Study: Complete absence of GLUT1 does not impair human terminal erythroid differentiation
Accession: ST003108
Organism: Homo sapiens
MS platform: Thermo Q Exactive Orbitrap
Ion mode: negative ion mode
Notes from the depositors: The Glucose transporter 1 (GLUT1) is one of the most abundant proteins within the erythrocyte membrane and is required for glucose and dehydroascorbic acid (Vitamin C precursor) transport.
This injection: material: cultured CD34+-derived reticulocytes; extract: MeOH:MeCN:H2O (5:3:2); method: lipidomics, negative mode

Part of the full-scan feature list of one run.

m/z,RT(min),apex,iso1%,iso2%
201.858,2.27,1.9e4,-,-
227.989,2.27,1.5e4,-,-
1117.213,2.27,1.2e4,-,-
572.337,2.28,1.6e5,34,-
585.305,2.28,6.9e4,-,-
417.211,2.28,5.9e4,31,-
297.186,2.28,5.0e4,-,-
650.404,2.28,3.2e4,-,-
815.179,2.28,1.2e4,-,-
335.151,2.29,2.0e5,-,-
597.344,2.29,7.1e4,36,-
321.220,2.29,4.9e4,-,-
547.305,2.29,3.7e4,-,-
726.421,2.29,3.4e4,-,-
623.320,2.29,1.7e4,-,-
167.070,2.29,1.4e4,-,-
528.273,2.30,1.9e5,31,-
1093.614,2.30,1.7e5,61,24
535.304,2.30,1.2e5,-,-
568.982,2.30,9.6e4,-,-
313.239,2.30,9.1e4,-,-
305.249,2.30,5.6e4,-,-
629.003,2.30,5.1e4,-,-
355.089,2.30,4.8e4,-,-
266.103,2.30,3.1e4,-,-
435.251,2.30,3.1e4,-,-
265.181,2.30,1.2e4,-,-
683.392,2.31,1.9e5,42,-
458.349,2.31,1.3e5,27,-
635.336,2.31,1.1e5,-,-
759.342,2.31,7.3e4,54,-
629.369,2.31,5.5e4,-,-
450.299,2.31,3.5e4,-,-
666.364,2.31,3.2e4,-,-
628.362,2.31,2.7e4,-,-
255.227,2.31,2.5e4,-,-
255.219,2.31,1.6e4,-,-
255.222,2.31,1.6e4,-,-
231.143,2.31,1.4e4,-,-
525.340,2.32,9.2e4,-,-
275.238,2.32,9.0e4,-,-
339.290,2.32,8.5e4,25,-
743.381,2.32,4.2e4,-,-
404.257,2.32,2.2e4,-,-
724.405,2.32,2.0e4,-,-
244.155,2.32,1.8e4,-,-
202.108,2.32,1.6e4,-,-
271.119,2.32,1.5e4,-,-
249.186,2.32,1.5e4,-,-
283.029,2.32,1.3e4,-,-
172.105,2.32,1.3e4,-,-
351.221,2.33,4.8e4,-,-
720.446,2.33,4.1e4,-,-
734.390,2.33,3.3e4,-,-
536.308,2.33,3.3e4,-,-
198.077,2.33,1.4e4,-,-
460.343,2.33,2.0e5,32,-
664.420,2.33,1.5e5,38,-
696.374,2.33,7.6e4,33,-
740.436,2.33,6.8e4,43,-
708.409,2.33,4.4e4,-,-
712.368,2.33,3.3e4,-,-
393.263,2.33,2.4e4,-,-
386.328,2.34,7.3e4,-,-
755.438,2.34,5.1e4,-,-
447.312,2.34,4.7e4,-,-
526.352,2.34,4.3e4,-,-
369.312,2.34,3.8e4,-,-
726.385,2.34,3.1e4,-,-
422.268,2.34,2.7e4,-,-
571.349,2.35,1.7e4,-,-
444.406,2.36,1.7e5,25,-
251.201,2.36,7.4e4,-,-
785.409,2.36,2.8e4,-,-
145.086,2.36,2.1e4,-,-
257.150,2.36,1.9e4,-,-
215.128,2.36,1.9e4,-,-
411.312,2.36,1.9e4,-,-
299.044,2.36,1.7e4,-,-
540.331,2.37,1.7e5,-,-
710.389,2.37,1.4e5,39,-
484.364,2.37,1.0e5,-,-
640.265,2.37,9.4e4,44,-
678.363,2.37,9.0e4,35,-
622.372,2.37,7.4e4,-,-
392.257,2.37,7.3e4,-,-
353.216,2.37,7.0e4,-,-
638.368,2.37,6.3e4,-,-
559.258,2.37,5.8e4,-,-
409.236,2.37,4.6e4,-,-
686.351,2.37,4.1e4,-,-
1077.619,2.37,3.3e4,-,-
871.527,2.37,3.1e4,-,-
439.273,2.37,2.6e4,-,-
523.305,2.37,2.3e4,-,-
1119.631,2.37,2.1e4,-,-
1159.167,2.37,1.8e4,-,-
167.090,2.37,1.4e4,-,-
687.411,2.38,1.2e5,42,-
520.386,2.38,1.1e5,34,-
736.442,2.38,1.0e5,43,-
669.402,2.38,8.9e4,66,-
301.166,2.38,7.8e4,-,-
369.301,2.38,4.4e4,-,-
649.336,2.38,3.4e4,-,-
694.394,2.38,2.4e4,-,-
257.139,2.38,1.7e4,-,-
886.546,2.38,1.7e4,-,-
750.407,2.38,1.9e5,47,-
652.383,2.38,1.7e5,41,-
636.388,2.38,1.7e5,32,-
729.384,2.38,1.6e5,-,-
608.321,2.38,1.1e5,-,-
803.437,2.38,5.7e4,-,-
847.393,2.38,4.2e4,-,-
771.443,2.38,3.3e4,-,-
1107.628,2.38,2.8e4,-,-
135.894,2.38,2.0e4,-,-
648.388,2.38,1.8e4,-,-
243.124,2.38,1.6e4,-,-
475.321,2.39,1.9e5,-,-
479.283,2.39,1.8e5,-,-
681.324,2.39,1.4e5,34,-
561.320,2.39,1.1e5,36,-
568.326,2.39,7.3e4,-,-
684.298,2.39,6.3e4,-,-
546.281,2.39,5.6e4,-,-
585.364,2.39,4.2e4,-,-
479.337,2.39,3.5e4,-,-
258.901,2.39,3.0e4,-,-
644.317,2.39,3.0e4,-,-
594.123,2.39,2.2e4,-,-
876.146,2.39,1.8e4,-,-
1028.159,2.39,1.7e4,-,-
301.217,2.41,2.0e5,-,-
489.277,2.41,1.4e5,-,-
358.239,2.41,9.9e4,-,-
539.337,2.41,7.2e4,-,-
697.357,2.41,5.0e4,-,-
397.224,2.41,3.9e4,-,-
662.404,2.41,2.3e4,-,-
666.398,2.41,2.3e4,-,-
314.078,2.41,2.0e4,-,-
257.176,2.41,1.8e4,-,-
815.178,2.41,1.6e4,-,-
241.144,2.41,1.5e4,-,-
229.108,2.41,1.4e4,-,-
550.315,2.42,2.1e5,30,-
682.394,2.42,1.3e5,32,-
594.342,2.42,1.2e5,38,-
309.205,2.42,7.3e4,-,-
780.467,2.42,4.5e4,-,-
347.259,2.42,4.4e4,-,-
680.378,2.42,3.3e4,-,-
748.440,2.42,3.1e4,-,-
153.091,2.42,2.0e4,-,-
745.140,2.42,2.0e4,-,-
171.065,2.42,2.0e4,-,-
327.291,2.42,1.6e4,-,-
365.237,2.43,1.6e5,23,-
726.457,2.43,1.4e5,44,-
489.260,2.43,1.3e5,-,-
718.394,2.43,4.8e4,33,-
634.373,2.43,3.6e4,-,-
437.208,2.43,2.1e4,-,-
563.336,2.43,1.9e4,-,-
630.378,2.44,1.2e5,42,-
696.409,2.44,1.1e5,43,-
610.373,2.44,9.1e4,-,-
443.302,2.44,4.0e4,-,-
541.326,2.44,3.8e4,-,-
620.356,2.44,3.2e4,-,-
764.471,2.44,2.3e4,-,-
608.357,2.44,1.1e5,35,-
648.352,2.44,7.4e4,31,-
419.280,2.44,6.9e4,-,-
680.414,2.44,5.2e4,-,-
550.351,2.44,4.6e4,-,-
696.445,2.44,3.3e4,-,-
220.146,2.44,1.7e4,-,-
650.367,2.45,1.7e5,37,-
510.356,2.45,8.7e4,-,-
662.367,2.45,5.7e4,39,-
725.388,2.45,3.1e4,-,-
202.029,2.45,1.6e4,-,-
679.401,2.45,1.5e4,-,-
495.183,2.46,1.3e5,-,-
409.263,2.46,1.1e5,-,-
664.420,2.46,1.1e5,43,-
714.470,2.46,9.8e4,49,-
506.289,2.46,9.7e4,-,-
576.331,2.46,8.5e4,35,-
619.189,2.46,8.3e4,46,-
537.320,2.46,5.8e4,-,-
651.474,2.46,5.5e4,-,-
811.458,2.46,4.2e4,-,-
224.031,2.46,2.7e4,-,-
236.105,2.46,2.7e4,-,-
690.435,2.46,2.6e4,-,-
166.039,2.46,1.7e4,-,-
